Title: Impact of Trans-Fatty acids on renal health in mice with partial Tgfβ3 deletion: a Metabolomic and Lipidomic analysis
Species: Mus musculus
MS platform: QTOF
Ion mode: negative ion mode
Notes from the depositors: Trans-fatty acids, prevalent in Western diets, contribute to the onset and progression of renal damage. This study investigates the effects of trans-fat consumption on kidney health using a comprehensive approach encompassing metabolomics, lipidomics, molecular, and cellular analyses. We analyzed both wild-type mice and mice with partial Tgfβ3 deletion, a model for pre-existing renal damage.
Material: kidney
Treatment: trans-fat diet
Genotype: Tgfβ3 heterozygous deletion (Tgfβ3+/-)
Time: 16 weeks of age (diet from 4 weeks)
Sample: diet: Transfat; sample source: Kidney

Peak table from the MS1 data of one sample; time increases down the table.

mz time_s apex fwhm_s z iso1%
113.942 1833 1.0e3 6 - -
460.000 1833 9.5e2 26 - -
134.988 1834 1.0e3 71 - -
152.901 1835 1.2e3 23 - -
336.878 1835 1.0e3 8 - -
151.894 1836 1.2e3 34 - -
310.860 1836 9.1e2 22 - -
158.939 1837 1.3e3 655 - -
607.039 1837 9.7e2 107 - -
229.916 1837 9.3e2 58 - -
888.936 1838 2.3e3 349 - -
301.931 1838 1.2e3 94 - -
290.934 1838 1.1e3 68 - -
141.889 1838 8.8e2 37 - -
1115.988 1839 1.1e3 313 - -
131.996 1840 8.8e2 22 - -
188.933 1842 1.2e3 10 - -
165.979 1842 9.2e2 55 - -
338.984 1843 3.2e3 306 - -
572.961 1843 1.1e3 115 - -
207.920 1843 9.8e2 89 - -
136.894 1843 9.1e2 9 - -
180.899 1844 2.1e3 6 - -
308.907 1844 9.1e2 54 - -
284.933 1844 8.7e2 7 - -
328.956 1845 2.7e3 192 - -
459.002 1845 1.2e3 297 - -
184.920 1845 9.0e2 14 - -
507.873 1846 9.5e2 16 - -
458.864 1846 8.8e2 30 - -
530.867 1846 8.7e2 19 - -
211.918 1848 2.0e3 430 - -
303.916 1848 1.1e3 12 - -
294.887 1848 1.1e3 43 - -
236.948 1848 9.1e2 32 - -
130.888 1849 1.5e3 484 - -
324.891 1849 1.3e3 18 - -
260.915 1849 8.8e2 17 - -
160.976 1851 1.9e3 21 - -
806.065 1851 8.9e2 94 - -
